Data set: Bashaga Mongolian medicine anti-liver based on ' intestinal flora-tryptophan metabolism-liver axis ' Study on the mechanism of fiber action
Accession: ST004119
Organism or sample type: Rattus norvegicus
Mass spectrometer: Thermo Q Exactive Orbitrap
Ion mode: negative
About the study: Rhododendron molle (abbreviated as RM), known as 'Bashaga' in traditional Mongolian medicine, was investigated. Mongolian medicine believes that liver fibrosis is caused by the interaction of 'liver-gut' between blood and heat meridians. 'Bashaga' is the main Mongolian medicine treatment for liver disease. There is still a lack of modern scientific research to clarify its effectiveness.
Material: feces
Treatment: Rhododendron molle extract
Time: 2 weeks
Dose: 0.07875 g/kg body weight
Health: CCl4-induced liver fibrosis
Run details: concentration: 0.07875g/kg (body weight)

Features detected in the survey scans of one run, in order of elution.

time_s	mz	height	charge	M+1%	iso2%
270	557.2032	8.8e4	-	-	-
270	139.8716	8.2e4	-	-	-
272	269.0454	4.6e5	-	-	-
272	357.2281	1.6e5	-	-	-
272	433.2223	1.2e5	-	-	-
272	216.0126	6.8e4	-	-	-
272	593.3337	6.5e4	-	-	-
274	357.0616	5.2e5	-	-	-
274	519.3328	4.6e5	1	34	-
274	462.3224	1.8e5	-	-	-
274	445.1139	1.5e5	-	-	-
276	487.2366	5.3e5	-	-	-
276	507.2048	4.9e5	-	-	-
276	473.2908	4.6e5	1	31	-
276	470.2750	4.5e5	1	35	-
276	419.2106	4.2e5	-	-	-
276	831.5617	4.2e5	-	-	-
276	421.1866	4.1e5	-	-	-
276	177.0547	4.1e5	-	-	-
276	453.3121	4.0e5	-	-	-
276	958.4726	3.6e5	-	-	-
276	773.5187	3.6e5	-	-	-
276	265.1447	3.4e5	-	-	-
276	543.2990	2.9e5	-	-	-
276	507.3325	2.9e5	1	41	-
276	829.5455	2.3e5	-	-	-
276	293.1392	2.2e5	-	-	-
276	107.3396	1.7e5	-	-	-
276	439.1796	1.3e5	-	-	-
278	899.5195	5.5e5	1	59	-
278	491.2413	5.4e5	-	-	-
278	279.6140	5.2e5	2	27	-
278	371.2437	5.1e5	1	20	-
278	134.8637	5.0e5	-	-	-
278	515.3011	4.8e5	-	-	-
278	493.3171	4.7e5	-	-	-
278	873.6076	4.5e5	-	-	-
278	835.5393	4.1e5	-	-	-
278	528.3177	3.9e5	-	-	-
278	489.2860	3.8e5	-	-	-
278	451.3061	3.5e5	-	-	-
278	897.6054	3.5e5	-	-	-
278	491.1191	3.3e5	-	-	-
278	539.2450	3.3e5	-	-	-
278	135.9697	3.2e5	-	-	-
278	523.2726	3.0e5	-	-	-
278	361.2019	2.9e5	-	-	-
278	929.5201	2.7e5	-	-	-
278	541.2826	2.7e5	-	-	-
278	513.2878	2.6e5	-	-	-
278	435.2862	2.6e5	-	-	-
278	529.2835	2.6e5	-	-	-
278	531.2977	2.6e5	-	-	-
278	585.3085	2.5e5	-	-	-
278	407.2440	2.5e5	-	-	-
278	345.1373	2.4e5	-	-	-
278	554.2284	2.4e5	-	-	-
278	509.3481	2.3e5	-	-	-
278	521.2593	2.3e5	-	-	-
278	107.3415	1.5e5	-	-	-
280	525.2886	4.9e5	-	-	-
280	539.2679	3.2e5	1	48	-
280	224.8029	3.0e5	-	-	-
280	881.6130	3.0e5	-	-	-
280	452.2735	2.8e5	-	-	-
280	941.5092	2.8e5	-	-	-
280	550.3008	2.7e5	-	-	-
280	395.2437	2.6e5	-	-	-
280	547.2936	2.3e5	-	-	-
280	596.1924	2.1e5	-	-	-
280	431.2050	2.0e5	-	-	-
280	523.3639	1.9e5	-	-	-
280	561.2041	1.7e5	-	-	-
280	345.1707	1.7e5	-	-	-
280	587.3254	1.3e5	-	-	-
282	553.3194	4.5e5	1	24	-
282	403.2695	1.7e5	-	-	-
282	419.2801	1.6e5	-	-	-
282	417.2647	1.2e5	-	-	-
282	401.1994	1.1e5	-	-	-
285	459.2752	3.1e5	-	-	-
285	459.0931	1.9e5	-	-	-
285	511.2729	1.8e5	-	-	-
285	467.2102	1.7e5	-	-	-
285	406.1899	1.6e5	-	-	-
285	379.2487	1.5e5	-	-	-
285	516.3055	1.3e5	-	-	-
285	542.3166	1.1e5	-	-	-
285	335.2228	1.0e5	-	-	-
285	579.2622	9.0e4	-	-	-
285	453.2338	8.9e4	-	-	-
285	465.1951	7.1e4	-	-	-
287	675.3061	4.4e5	1	38	-
287	369.0912	3.8e5	-	-	-
287	482.2869	3.5e5	-	-	-
287	449.3268	2.2e5	-	-	-
287	861.2444	2.1e5	-	-	-
287	381.1738	1.1e5	-	-	-
287	589.3021	6.4e4	-	-	-
289	554.3481	5.3e5	1	55	-
289	251.1261	5.3e5	-	-	-
289	526.2477	3.3e5	-	-	-
289	393.2646	2.2e5	-	-	-
289	321.1704	1.8e5	-	-	-
289	571.3260	1.4e5	-	-	-
289	455.2653	7.7e4	-	-	-
289	239.1284	7.1e4	-	-	-
289	339.1811	5.9e4	-	-	-
291	257.0818	5.0e5	-	-	-
291	226.8006	2.1e5	-	-	-
291	399.2373	1.9e5	-	-	-
291	260.7717	1.8e5	-	-	-
291	359.2801	1.4e5	-	-	-
291	541.3150	1.4e5	-	-	-
291	543.3142	1.3e5	-	-	-
291	549.2526	1.2e5	-	-	-
291	235.9257	9.7e4	-	-	-
291	593.3340	9.1e4	-	-	-
291	289.7878	8.5e4	-	-	-
291	413.2000	7.5e4	-	-	-
291	669.2594	6.7e4	-	-	-
291	541.3741	6.0e4	-	-	-
293	199.8490	5.7e5	-	-	-
293	409.1723	5.3e5	-	-	-
293	552.3182	4.7e5	-	-	-
293	299.1862	4.3e5	-	-	-
293	407.2106	3.8e5	-	-	-
293	535.2732	3.7e5	1	28	-
293	253.1442	3.6e5	1	20	-
293	520.3642	2.8e5	-	-	-
293	262.7686	2.1e5	-	-	-
293	557.3109	1.6e5	-	-	-
293	529.3385	1.3e5	-	-	-
293	535.3635	1.3e5	-	-	-
293	264.7664	1.3e5	-	-	-
293	570.1185	1.2e5	-	-	-
293	497.2217	1.1e5	-	-	-
293	280.6221	1.1e5	-	-	-
293	231.9312	1.1e5	-	-	-
293	394.2441	1.1e5	-	-	-
293	333.2069	1.0e5	-	-	-
293	559.3482	9.5e4	-	-	-
293	417.2297	8.9e4	-	-	-
293	524.3309	8.3e4	-	-	-
293	304.9139	8.1e4	-	-	-
293	395.2076	8.1e4	-	-	-
293	449.1999	7.1e4	-	-	-
293	316.6365	6.5e4	-	-	-
293	381.1919	6.0e4	-	-	-
293	555.3892	6.0e4	-	-	-
295	553.2105	4.5e5	-	-	-
295	537.2371	4.1e5	-	-	-
295	397.1671	2.6e5	-	-	-
295	369.1375	2.4e5	-	-	-
295	837.5481	2.2e5	-	-	-
295	361.2026	2.1e5	-	-	-
295	491.2419	1.9e5	-	-	-
295	911.5006	1.7e5	-	-	-
295	492.2587	1.5e5	-	-	-
295	568.1218	1.2e5	-	-	-
295	401.2540	8.6e4	-	-	-
295	605.2252	7.5e4	-	-	-
295	271.1551	7.1e4	-	-	-
295	524.3053	6.6e4	-	-	-
298	353.2332	3.3e5	1	21	-
298	551.3033	2.9e5	-	-	-
298	391.2489	1.7e5	-	-	-
298	469.2262	1.3e5	-	-	-
298	814.5543	1.2e5	-	-	-
298	303.1088	9.4e4	-	-	-
298	415.2338	8.1e4	-	-	-
298	385.1685	6.7e4	-	-	-
300	349.2383	2.1e5	-	-	-
300	473.2528	1.6e5	-	-	-
300	337.2024	1.4e5	-	-	-
300	222.8736	1.4e5	-	-	-
300	293.1394	1.2e5	-	-	-
300	470.2752	9.6e4	-	-	-
300	499.2713	9.5e4	-	-	-
300	427.2698	7.1e4	-	-	-
300	538.3445	6.7e4	-	-	-
300	515.3215	5.6e4	-	-	-
302	323.1533	2.3e5	-	-	-
302	478.3256	2.1e5	-	-	-
302	377.2332	1.5e5	-	-	-
302	611.3443	1.4e5	-	-	-
302	543.2615	1.1e5	-	-	-
302	433.2955	1.1e5	-	-	-
302	297.1705	8.7e4	-	-	-
302	457.1903	8.1e4	-	-	-
302	216.0125	7.9e4	-	-	-
302	226.8689	7.2e4	-	-	-
302	207.9305	6.5e4	-	-	-
302	357.2645	6.3e4	-	-	-
302	239.9032	4.6e4	-	-	-
302	491.2645	3.8e4	-	-	-
304	285.2070	5.6e5	-	-	-
304	376.2969	1.2e5	-	-	-
304	331.1565	9.7e4	-	-	-
304	222.8293	8.6e4	-	-	-
304	219.8449	8.4e4	-	-	-
304	287.7907	8.0e4	-	-	-
304	241.1442	7.6e4	-	-	-
304	423.2385	6.5e4	-	-	-
304	352.2211	6.0e4	-	-	-
304	661.4881	4.6e4	-	-	-
304	335.1865	3.3e4	-	-	-
306	420.2292	4.3e5	-	-	-
306	299.0824	3.1e5	-	-	-
306	257.8190	1.4e5	-	-	-
306	466.2340	1.4e5	-	-	-
306	201.8013	1.3e5	-	-	-
306	529.3208	1.3e5	-	-	-
306	538.2916	1.2e5	-	-	-
306	255.8218	1.2e5	-	-	-
306	224.8264	9.3e4	-	-	-
306	480.3409	9.1e4	-	-	-
306	495.2788	7.4e4	-	-	-
306	511.2362	6.9e4	-	-	-
306	221.8419	5.5e4	-	-	-
308	485.3271	5.7e5	1	35	-
308	385.2384	4.1e5	1	33	-
308	471.2421	3.5e5	-	-	-
308	272.0564	2.6e5	-	-	-
308	449.1851	1.9e5	-	-	-
308	431.2437	1.7e5	-	-	-
308	225.0551	1.6e5	-	-	-
308	498.2495	1.4e5	1	28	-
308	543.2981	9.5e4	-	-	-
308	545.3140	8.7e4	-	-	-
308	494.3568	7.5e4	-	-	-
311	267.1601	5.6e5	-	-	-
311	497.3485	4.8e5	-	-	-
311	526.3206	2.7e5	-	-	-
311	327.1811	2.4e5	-	-	-
311	385.2056	2.1e5	-	-	-
311	158.9775	1.4e5	-	-	-
311	443.2414	1.1e5	-	-	-
311	506.3198	1.0e5	-	-	-
311	320.8862	8.8e4	-	-	-
311	279.1600	6.5e4	-	-	-
311	514.3383	5.8e4	-	-	-
313	225.9260	3.3e5	-	-	-
313	209.9483	3.0e5	1	18	-
313	636.2461	1.2e5	-	-	-
313	215.8797	6.4e4	-	-	-
313	149.9120	5.8e4	-	-	-
313	213.8825	5.1e4	-	-	-
315	195.9052	4.6e5	-	-	-
315	243.8989	4.5e5	-	-	-
315	124.8900	2.9e5	-	-	-
315	224.8706	1.4e5	-	-	-
315	603.2847	1.3e5	-	-	-
315	483.2059	1.1e5	-	-	-
315	619.2558	1.0e5	-	-	-
315	549.2192	9.7e4	-	-	-
315	161.8746	9.0e4	-	-	-
315	451.3057	5.6e4	-	-	-
315	292.6221	5.1e4	-	-	-
315	328.0522	4.4e4	-	-	-
317	357.1740	4.0e5	1	23	-
317	591.3185	3.7e5	-	-	-
317	495.2954	3.3e5	-	-	-
317	541.3151	2.9e5	1	45	-
317	293.1792	2.6e5	1	18	-
317	435.2749	2.3e5	-	-	-
317	245.8945	1.8e5	-	-	-
317	315.1091	1.4e5	-	-	-
317	212.8839	1.3e5	-	-	-
317	534.3153	8.5e4	-	-	-
317	200.8495	7.5e4	-	-	-
317	103.9188	6.5e4	-	-	-
317	166.8322	6.2e4	-	-	-
317	142.8673	6.0e4	-	-	-
317	240.9017	5.9e4	-	-	-
317	563.2675	5.5e4	-	-	-
317	356.0471	5.3e4	-	-	-
319	521.2579	4.7e5	1	28	-
319	302.0668	4.6e5	-	-	-
319	583.2899	1.7e5	-	-	-
319	285.1261	1.5e5	-	-	-
319	613.2142	1.2e5	-	-	-
319	651.4103	1.1e5	-	-	-
319	483.3321	1.0e5	-	-	-
319	349.2382	7.4e4	-	-	-
319	259.9335	5.6e4	-	-	-
319	202.9406	4.5e4	-	-	-
321	359.2437	4.2e5	-	-	-
321	555.3314	3.5e5	1	31	-
321	569.3126	2.8e5	-	-	-
321	251.0922	2.6e5	-	-	-
321	255.1599	2.3e5	-	-	-
321	317.0662	2.3e5	-	-	-
321	179.1068	2.0e5	-	-	-
321	572.3198	1.9e5	-	-	-
321	640.2338	1.9e5	-	-	-
321	383.2225	1.8e5	-	-	-
321	243.1598	1.7e5	-	-	-
321	623.2069	1.2e5	-	-	-
321	586.2992	1.1e5	-	-	-
321	617.2994	9.7e4	-	-	-
321	633.2717	8.0e4	-	-	-
321	631.2781	6.7e4	-	-	-
321	166.8907	5.4e4	-	-	-
321	650.2616	5.0e4	-	-	-
321	362.8753	4.6e4	-	-	-
324	565.2835	4.6e5	1	31	-
324	399.1842	4.3e5	1	29	-
324	224.8029	2.7e5	-	-	-
324	373.1686	1.3e5	-	-	-
324	405.1948	1.1e5	-	-	-
324	483.2953	8.4e4	-	-	-
324	188.8606	6.2e4	-	-	-
324	178.9480	5.2e4	-	-	-
324	326.1877	4.5e4	-	-	-
326	457.2961	4.3e5	1	29	-
326	503.2320	3.9e5	-	-	-
326	490.3530	3.6e5	1	23	-
326	294.1790	2.0e5	-	-	-
326	402.3125	6.8e4	-	-	-
328	484.3388	5.5e5	-	-	-
328	176.9612	4.9e5	-	-	-
328	349.2019	4.5e5	-	-	-
328	331.2489	2.4e5	-	-	-
328	473.2521	2.2e5	-	-	-
328	409.2865	2.0e5	-	-	-
328	226.8006	2.0e5	-	-	-
328	554.1236	1.8e5	1	29	-
328	153.8988	1.7e5	-	-	-
328	468.2599	1.7e5	1	47	-
328	126.8797	1.5e5	-	-	-
328	441.2401	1.4e5	-	-	-
328	443.2567	1.4e5	-	-	-
328	383.2077	1.3e5	-	-	-
328	163.9277	1.3e5	-	-	-
328	308.1193	1.2e5	-	-	-
328	351.1841	1.2e5	-	-	-
328	123.9007	1.0e5	-	-	-
328	492.2582	9.3e4	-	-	-
328	415.3176	9.0e4	-	-	-
328	401.2332	8.1e4	-	-	-
328	136.9085	7.8e4	-	-	-
328	361.2053	6.9e4	-	-	-
328	170.8699	6.5e4	-	-	-
328	148.9689	6.2e4	-	-	-
328	493.2625	5.5e4	-	-	-
328	393.2648	4.6e4	-	-	-
330	191.9454	5.3e5	-	-	-
330	445.2956	4.0e5	1	22	-
330	544.1768	3.2e5	-	-	-
330	580.1972	2.2e5	1	34	-
330	208.9357	2.1e5	-	-	-
330	204.9563	2.0e5	-	-	-
330	517.1575	1.8e5	-	-	-
330	527.1489	1.6e5	-	-	-
330	438.2394	1.6e5	-	-	-
330	259.1912	1.5e5	-	-	-
330	433.2957	1.5e5	-	-	-
330	409.2053	1.1e5	-	-	-
330	554.2868	1.0e5	-	-	-
330	433.2231	1.0e5	-	-	-
330	164.9263	8.4e4	-	-	-
330	180.9180	8.2e4	-	-	-
330	518.3190	8.0e4	-	-	-
330	136.8709	7.8e4	-	-	-
330	119.9456	7.2e4	-	-	-
330	524.2758	7.1e4	-	-	-
330	511.3632	6.1e4	-	-	-
330	507.3687	5.6e4	-	-	-
330	309.2071	5.1e4	-	-	-
330	581.2776	4.7e4	-	-	-
332	391.1551	5.1e5	-	-	-
332	459.3114	2.4e5	-	-	-
332	249.1129	2.3e5	-	-	-
332	659.3186	2.3e5	-	-	-
332	552.1269	2.1e5	-	-	-
332	496.3360	1.6e5	-	-	-
332	480.2715	1.1e5	-	-	-
332	546.2823	8.3e4	-	-	-
332	475.3432	8.2e4	-	-	-
332	180.8987	6.7e4	-	-	-
332	559.3286	5.4e4	-	-	-
332	111.0186	5.2e4	-	-	-
332	148.9660	4.9e4	-	-	-
334	146.9604	3.2e5	-	-	-
334	469.2958	2.4e5	-	-	-
334	419.2436	1.7e5	-	-	-
334	573.3449	5.1e4	-	-	-
337	447.3116	5.7e5	1	25	-
337	555.2991	3.9e5	-	-	-
337	121.0281	3.5e5	-	-	-
337	523.2730	3.5e5	-	-	-
337	363.1942	3.2e5	-	-	-
337	553.2844	3.2e5	-	-	-
337	841.6180	2.4e5	-	-	-
337	353.1995	2.2e5	-	-	-
337	381.2303	2.2e5	-	-	-
337	487.2368	2.2e5	-	-	-
337	578.2186	2.0e5	-	-	-
337	439.2704	1.9e5	-	-	-
